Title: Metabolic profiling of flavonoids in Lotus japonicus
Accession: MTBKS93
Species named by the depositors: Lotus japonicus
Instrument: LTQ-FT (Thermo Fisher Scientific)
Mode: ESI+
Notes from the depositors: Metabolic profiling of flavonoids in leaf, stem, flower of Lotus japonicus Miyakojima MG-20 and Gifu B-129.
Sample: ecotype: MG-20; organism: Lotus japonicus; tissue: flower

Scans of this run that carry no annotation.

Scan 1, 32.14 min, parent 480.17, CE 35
strong (>30%): 319.16 341.09 358.91 440.06
medium (5-30%): 161.08 193.09 205.13 235.04 281.99 291.09 299.95 311.09 323.19 327.16 342.20 360.04 437.95 439.01 455.54
weak (<5%): 137.07 187.09 329.18

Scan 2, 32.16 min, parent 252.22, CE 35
strong (>30%): 207.05
medium (5-30%): 208.21 211.02 229.98 230.69
weak (<5%): 175.13 195.13

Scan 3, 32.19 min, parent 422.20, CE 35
strong (>30%): 224.97 242.85
medium (5-30%): 207.02
weak (<5%): 404.67

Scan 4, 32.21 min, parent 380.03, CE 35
strong (>30%): 310.94 311.93
medium (5-30%): 309.94 312.91

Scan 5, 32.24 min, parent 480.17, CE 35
strong (>30%): 341.17 358.90
medium (5-30%): 175.21 193.11 205.20 235.07 282.11 300.12 311.16 319.08 323.14 327.07 328.88 342.20 360.00 440.10
weak (<5%): 137.15 161.12 187.18 291.10 437.98

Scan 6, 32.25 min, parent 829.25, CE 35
strong (>30%): 303.10 448.96

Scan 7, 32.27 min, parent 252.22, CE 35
strong (>30%): 207.06
medium (5-30%): 175.12 208.10 211.05

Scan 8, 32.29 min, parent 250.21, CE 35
strong (>30%): 114.92 173.03
medium (5-30%): 100.94 117.03 174.02 174.92
weak (<5%): 230.99

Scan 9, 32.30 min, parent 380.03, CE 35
strong (>30%): 310.95 311.94
medium (5-30%): 309.96 313.01

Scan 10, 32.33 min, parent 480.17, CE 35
strong (>30%): 341.09 358.92
medium (5-30%): 161.14 193.06 205.09 234.94 282.08 291.22 300.07 311.14 319.06 323.19 327.23 329.07 342.19 359.90 437.97 440.04
weak (<5%): 137.12 175.16 187.12

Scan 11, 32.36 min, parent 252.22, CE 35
strong (>30%): 207.09
medium (5-30%): 175.13 208.13 211.05
weak (<5%): 235.07

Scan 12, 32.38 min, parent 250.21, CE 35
strong (>30%): 114.94 173.01
medium (5-30%): 101.04 116.99 174.01 174.96 231.02
